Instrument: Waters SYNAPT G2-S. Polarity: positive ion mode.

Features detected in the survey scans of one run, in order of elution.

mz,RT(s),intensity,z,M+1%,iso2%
226.144,156,5.3e3,-,-,-
248.125,156,2.5e3,-,-,-
191.071,156,1.9e3,-,-,-
225.110,156,1.8e3,-,-,-
372.238,156,1.3e3,-,-,-
180.139,156,1.2e3,-,-,-
131.004,156,4.8e2,-,-,-
141.959,156,4.2e2,-,-,-
337.212,157,2.4e3,-,-,-
265.155,157,1.2e3,-,-,-
286.109,157,1.2e3,-,-,-
120.081,157,7.4e2,-,-,-
226.108,157,7.0e2,-,-,-
313.162,157,6.5e2,-,-,-
327.121,157,5.2e2,-,-,-
137.060,157,4.0e2,-,-,-
233.093,158,4.3e3,-,-,-
186.092,158,3.2e3,-,-,-
410.180,158,2.9e3,-,-,-
174.092,158,2.1e3,-,-,-
249.074,158,7.8e2,-,-,-
339.176,158,6.9e2,-,-,-
239.090,158,6.9e2,-,-,-
229.123,158,6.6e2,-,-,-
144.035,158,4.2e2,-,-,-
187.112,158,3.5e2,-,-,-
188.071,159,4.7e3,-,-,-
371.131,159,4.6e3,-,-,-
160.076,159,2.9e3,-,-,-
118.066,159,2.4e3,-,-,-
130.065,159,2.1e3,-,-,-
302.142,159,1.8e3,-,-,-
146.060,159,1.7e3,-,-,-
130.050,159,1.5e3,-,-,-
207.065,159,1.2e3,-,-,-
387.104,159,1.2e3,-,-,-
285.115,159,1.1e3,-,-,-
247.133,159,8.5e2,-,-,-
195.101,159,7.3e2,-,-,-
144.081,159,6.6e2,-,-,-
232.100,159,6.4e2,-,-,-
290.139,159,5.3e2,-,-,-
123.117,160,2.6e3,-,-,-
244.155,160,2.5e3,-,-,-
169.123,160,2.0e3,-,-,-
433.237,160,1.8e3,-,-,-
196.133,160,8.8e2,-,-,-
283.101,160,8.8e2,-,-,-
425.177,160,8.0e2,-,-,-
369.151,160,7.4e2,-,-,-
194.118,160,6.6e2,-,-,-
307.116,160,5.5e2,-,-,-
309.131,160,4.9e2,-,-,-
179.070,160,3.6e2,-,-,-
197.129,161,7.8e3,-,-,-
226.144,161,7.5e3,1,12,-
242.139,161,7.2e3,1,17,-
133.102,161,2.0e3,-,-,-
221.129,161,2.0e3,-,-,-
491.805,161,2.0e3,-,-,-
167.107,161,1.8e3,-,-,-
151.112,161,1.8e3,-,-,-
287.055,161,1.7e3,-,-,-
289.071,161,1.1e3,-,-,-
235.133,161,1.0e3,-,-,-
280.095,161,9.1e2,-,-,-
261.122,161,8.8e2,-,-,-
158.003,161,6.2e2,-,-,-
123.081,161,4.3e2,-,-,-
210.114,161,4.3e2,-,-,-
445.076,162,6.4e3,-,-,-
532.645,162,2.7e3,-,-,-
383.168,162,2.6e3,-,-,-
173.133,162,2.5e3,-,-,-
295.152,162,1.7e3,-,-,-
798.461,162,1.7e3,-,-,-
153.091,162,1.5e3,-,-,-
219.138,162,1.5e3,-,-,-
273.167,162,1.2e3,-,-,-
186.113,162,5.1e2,-,-,-
231.138,162,5.0e2,-,-,-
144.992,162,4.8e2,-,-,-
253.156,162,3.8e2,-,-,-
287.146,163,4.4e3,1,16,-
259.097,163,1.2e3,-,-,-
181.086,163,9.7e2,-,-,-
413.177,163,8.6e2,-,-,-
407.086,163,7.5e2,-,-,-
229.142,163,6.2e2,-,-,-
149.060,163,5.8e2,-,-,-
221.079,163,5.3e2,-,-,-
117.070,163,4.2e2,-,-,-
274.109,163,4.2e2,-,-,-
137.988,163,4.1e2,-,-,-
325.199,164,1.9e3,-,-,-
223.131,164,1.6e3,-,-,-
293.136,164,1.2e3,-,-,-
125.096,164,5.1e2,-,-,-
164.072,164,5.0e2,-,-,-
199.075,164,5.0e2,-,-,-
211.133,164,3.7e2,-,-,-
162.091,165,6.2e3,-,-,-
269.136,165,3.5e3,-,-,-
249.123,165,2.6e3,-,-,-
305.090,165,2.2e3,-,-,-
148.078,165,2.0e3,-,-,-
303.086,165,1.5e3,-,-,-
161.108,165,1.5e3,-,-,-
179.118,165,1.1e3,-,-,-
198.113,165,1.1e3,-,-,-
180.103,165,8.3e2,-,-,-
278.050,165,5.6e2,-,-,-
165.128,165,4.8e2,-,-,-
282.132,165,4.8e2,-,-,-
261.074,165,4.0e2,-,-,-
174.058,166,3.7e3,-,-,-
186.092,166,2.5e3,-,-,-
235.018,166,1.8e3,-,-,-
120.995,166,1.7e3,-,-,-
190.087,166,1.7e3,-,-,-
465.099,166,1.6e3,-,-,-
118.066,166,1.6e3,-,-,-
397.219,166,1.1e3,-,-,-
117.996,166,9.7e2,-,-,-
234.149,166,8.5e2,-,-,-
101.043,166,7.7e2,-,-,-
102.001,166,5.0e2,-,-,-
277.144,166,4.9e2,-,-,-
176.070,166,4.7e2,-,-,-
265.154,166,3.9e2,-,-,-
194.082,166,3.8e2,-,-,-
293.019,166,3.6e2,-,-,-
385.147,168,2.7e3,-,-,-
463.085,168,1.8e3,-,-,-
479.192,168,9.4e2,-,-,-
193.086,168,6.3e2,-,-,-
185.117,168,4.8e2,-,-,-
109.066,168,4.0e2,-,-,-
372.237,168,3.9e2,-,-,-
346.223,169,7.3e3,-,-,-
501.173,169,5.0e3,1,21,-
107.049,169,2.9e3,-,-,-
285.148,169,2.8e3,-,-,-
159.081,169,1.9e3,-,-,-
287.091,169,1.8e3,-,-,-
147.081,169,1.5e3,-,-,-
463.124,169,1.1e3,-,-,-
173.096,169,9.2e2,-,-,-
153.055,169,8.3e2,-,-,-
277.047,170,3.9e3,-,-,-
175.148,170,3.3e3,-,-,-
189.128,170,1.9e3,-,-,-
396.168,170,1.5e3,-,-,-
423.163,170,1.4e3,-,-,-
343.039,170,1.1e3,-,-,-
119.086,170,9.1e2,-,-,-
207.138,170,6.5e2,-,-,-
409.183,170,6.5e2,-,-,-
339.018,170,6.2e2,-,-,-
236.166,170,5.6e2,-,-,-
195.101,170,5.1e2,-,-,-
371.034,170,4.8e2,-,-,-
353.033,170,4.1e2,-,-,-
125.987,170,3.9e2,-,-,-
335.022,171,7.5e3,1,16,-
170.118,171,5.7e3,-,-,-
457.203,171,2.9e3,-,-,-
237.149,171,2.1e3,-,-,-
371.168,171,2.0e3,-,-,-
191.106,171,1.6e3,-,-,-
337.037,171,1.5e3,-,-,-
383.169,171,1.3e3,-,-,-
255.159,171,1.2e3,-,-,-
210.111,171,1.2e3,-,-,-
239.127,171,1.1e3,-,-,-
177.128,171,5.2e2,-,-,-
121.019,171,4.3e2,-,-,-
194.118,171,3.7e2,-,-,-
133.102,172,1.7e3,-,-,-
199.076,172,6.1e2,-,-,-
413.994,172,5.3e2,-,-,-
144.102,172,5.0e2,-,-,-
429.210,172,4.9e2,-,-,-
491.118,173,3.8e3,-,-,-
235.108,173,3.6e3,-,-,-
277.118,173,3.2e3,-,-,-
331.126,173,3.2e3,-,-,-
268.155,173,2.2e3,-,-,-
134.097,173,2.0e3,-,-,-
315.087,173,1.3e3,-,-,-
249.149,173,1.1e3,-,-,-
181.049,173,1.0e3,-,-,-
193.123,173,9.3e2,-,-,-
237.112,173,4.7e2,-,-,-
275.091,174,6.3e3,1,20,-
149.060,174,3.8e3,-,-,-
473.105,174,2.4e3,-,-,-
257.081,174,2.0e3,-,-,-
121.065,174,1.4e3,-,-,-
240.159,174,1.3e3,-,-,-
197.118,174,1.1e3,-,-,-
473.207,174,1.0e3,-,-,-
311.147,174,8.3e2,-,-,-
353.195,174,6.2e2,-,-,-
279.121,174,4.7e2,-,-,-
159.117,174,3.8e2,-,-,-
163.040,174,3.8e2,-,-,-
281.136,174,3.7e2,-,-,-
195.175,175,7.2e3,-,-,-
427.168,175,6.8e3,-,-,-
213.185,175,6.4e3,1,13,-
389.217,175,5.0e3,1,19,-
285.076,175,3.8e3,1,24,-
107.086,175,3.4e3,-,-,-
447.092,175,2.9e3,-,-,-
395.225,175,2.3e3,-,-,-
235.167,175,2.2e3,1,22,-
135.117,175,2.2e3,-,-,-
815.373,175,2.1e3,-,-,-
214.086,175,2.0e3,-,-,-
801.383,175,1.9e3,-,-,-
442.128,175,1.8e3,-,-,-
203.128,175,1.7e3,-,-,-
285.131,175,1.5e3,-,-,-
149.133,175,1.4e3,-,-,-
469.075,175,1.3e3,-,-,-
413.177,175,1.2e3,-,-,-
137.134,175,1.2e3,-,-,-
185.117,175,1.1e3,-,-,-
109.102,175,1.1e3,-,-,-
371.206,175,1.0e3,-,-,-
487.196,175,1.0e3,-,-,-
395.166,175,7.9e2,-,-,-
338.164,175,6.9e2,-,-,-
433.182,175,5.4e2,-,-,-
339.174,175,4.3e2,-,-,-
263.164,175,4.1e2,-,-,-
170.061,176,6.4e3,-,-,-
387.163,176,4.8e3,1,20,-
253.142,176,2.2e3,-,-,-
139.112,176,1.1e3,-,-,-
107.050,176,1.0e3,-,-,-
157.122,176,9.3e2,-,-,-
242.139,176,9.0e2,-,-,-
389.138,176,8.4e2,-,-,-
403.133,176,8.0e2,-,-,-
233.118,176,4.8e2,-,-,-
487.061,177,5.4e3,-,-,-
179.034,177,4.6e3,-,-,-
123.044,177,4.1e3,-,-,-
509.140,177,2.9e3,-,-,-
151.039,177,2.3e3,-,-,-
227.070,177,1.7e3,-,-,-
311.160,177,1.3e3,-,-,-
431.096,177,1.1e3,-,-,-
226.144,178,3.5e3,-,-,-
225.124,178,4.9e2,-,-,-
106.992,178,4.1e2,-,-,-
279.172,178,3.8e2,-,-,-
130.050,180,4.3e3,-,-,-
167.107,180,3.5e3,-,-,-
308.151,180,3.2e3,-,-,-
151.076,180,2.6e3,-,-,-
330.135,180,2.1e3,-,-,-
109.065,180,1.8e3,-,-,-
315.048,180,1.5e3,-,-,-
207.100,180,1.4e3,-,-,-
102.013,180,1.3e3,-,-,-
287.090,180,9.9e2,-,-,-
401.141,180,8.8e2,-,-,-
251.139,180,8.5e2,-,-,-
297.167,180,8.3e2,-,-,-
111.081,180,7.4e2,-,-,-
239.126,180,6.3e2,-,-,-
201.127,180,5.8e2,-,-,-
158.003,180,5.8e2,-,-,-
351.017,180,5.6e2,-,-,-
203.107,180,5.1e2,-,-,-
463.089,180,5.0e2,-,-,-
298.165,180,4.8e2,-,-,-
343.171,180,4.1e2,-,-,-
425.178,180,3.8e2,-,-,-
249.114,180,3.7e2,-,-,-
266.138,181,7.4e3,1,11,-
130.066,181,6.6e3,-,-,-
412.197,181,3.4e3,-,-,-
125.097,181,2.4e3,-,-,-
241.144,181,2.2e3,-,-,-
149.097,181,1.9e3,-,-,-
269.172,181,1.5e3,-,-,-
248.131,181,8.7e2,-,-,-
325.199,181,8.7e2,-,-,-
309.167,181,8.1e2,-,-,-
321.167,181,6.6e2,-,-,-
393.188,181,5.7e2,-,-,-
447.092,182,5.6e3,1,24,-
264.121,182,4.1e3,1,16,-
612.229,182,2.6e3,-,-,-
191.144,182,1.7e3,-,-,-
473.215,182,1.1e3,-,-,-
103.009,182,9.7e2,-,-,-
407.168,182,8.1e2,-,-,-
297.077,182,5.2e2,-,-,-
221.118,182,4.7e2,-,-,-
280.097,182,3.8e2,-,-,-
369.152,183,1.2e3,-,-,-
385.185,183,6.1e2,-,-,-
374.253,183,5.2e2,-,-,-
123.045,184,6.1e3,-,-,-
308.104,184,4.3e3,-,-,-
479.165,184,3.0e3,-,-,-
309.111,184,2.8e3,-,-,-
133.065,184,2.2e3,-,-,-
365.102,184,1.9e3,-,-,-
251.163,184,1.8e3,-,-,-
209.154,184,1.1e3,-,-,-
147.044,184,1.1e3,-,-,-
289.077,184,1.0e3,-,-,-
225.110,184,4.6e2,-,-,-
273.113,184,3.6e2,-,-,-
457.088,185,7.1e3,-,-,-
419.133,185,6.9e3,-,-,-
853.239,185,5.2e3,-,-,-
662.159,185,4.3e3,-,-,-
107.049,185,2.9e3,-,-,-
267.102,185,2.0e3,-,-,-
883.202,185,2.0e3,-,-,-
285.112,185,1.8e3,-,-,-
272.064,185,8.0e2,-,-,-
669.140,186,7.5e3,1,59,-
464.067,186,6.6e3,-,-,-
465.073,186,6.3e3,1,22,-
347.134,186,4.4e3,1,26,-
455.119,186,2.8e3,1,30,-
149.060,186,2.7e3,-,-,-
391.123,186,2.7e3,-,-,-
319.060,186,1.5e3,-,-,-
246.044,186,8.9e2,-,-,-
144.082,186,5.7e2,-,-,-
463.082,186,5.6e2,-,-,-
257.038,186,4.6e2,-,-,-
303.087,186,4.4e2,-,-,-
200.038,186,4.2e2,-,-,-
244.029,187,2.4e3,-,-,-
413.214,187,1.9e3,-,-,-
250.045,187,1.5e3,-,-,-
204.061,187,1.5e3,-,-,-
248.050,187,1.1e3,-,-,-
276.045,187,1.1e3,-,-,-
304.061,187,1.1e3,-,-,-
678.136,187,9.9e2,-,-,-
346.168,187,7.7e2,-,-,-
308.082,187,7.1e2,-,-,-
299.055,187,7.1e2,-,-,-
310.078,187,6.9e2,-,-,-
203.070,187,5.6e2,-,-,-
313.162,188,2.4e3,-,-,-
181.086,188,2.4e3,-,-,-
471.088,188,1.4e3,-,-,-
330.227,188,8.4e2,-,-,-
221.154,188,5.7e2,-,-,-
246.080,188,5.4e2,-,-,-
306.131,188,5.3e2,-,-,-
295.115,188,4.0e2,-,-,-
179.070,188,3.5e2,-,-,-
255.134,189,7.4e3,-,-,-
237.123,189,4.6e3,-,-,-
279.134,189,2.4e3,-,-,-
150.091,189,9.7e2,-,-,-
225.149,189,7.9e2,-,-,-
302.196,189,6.0e2,-,-,-
276.125,190,9.9e2,-,-,-
204.102,190,9.8e2,-,-,-
264.122,190,7.2e2,-,-,-
311.143,190,6.8e2,-,-,-
339.123,191,5.9e3,1,21,-
147.044,191,5.8e3,-,-,-
859.241,191,5.6e3,1,43,-
255.101,191,5.3e3,-,-,-
226.144,191,5.2e3,1,15,-
285.112,191,4.6e3,1,23,-
401.123,191,4.3e3,-,-,-
263.055,191,3.3e3,-,-,-
165.055,191,3.0e3,-,-,-
347.092,191,3.0e3,-,-,-
503.123,191,2.4e3,-,-,-
219.065,191,2.1e3,-,-,-
337.107,191,1.8e3,-,-,-
189.055,191,1.8e3,-,-,-
425.142,191,1.5e3,-,-,-
151.112,191,1.4e3,-,-,-
443.091,191,1.2e3,-,-,-
517.112,191,1.0e3,-,-,-
105.070,191,9.8e2,-,-,-
843.271,191,9.2e2,-,-,-
137.060,191,8.9e2,-,-,-
321.113,191,8.6e2,-,-,-
463.097,191,8.5e2,-,-,-
369.091,191,7.6e2,-,-,-
484.119,191,6.9e2,-,-,-
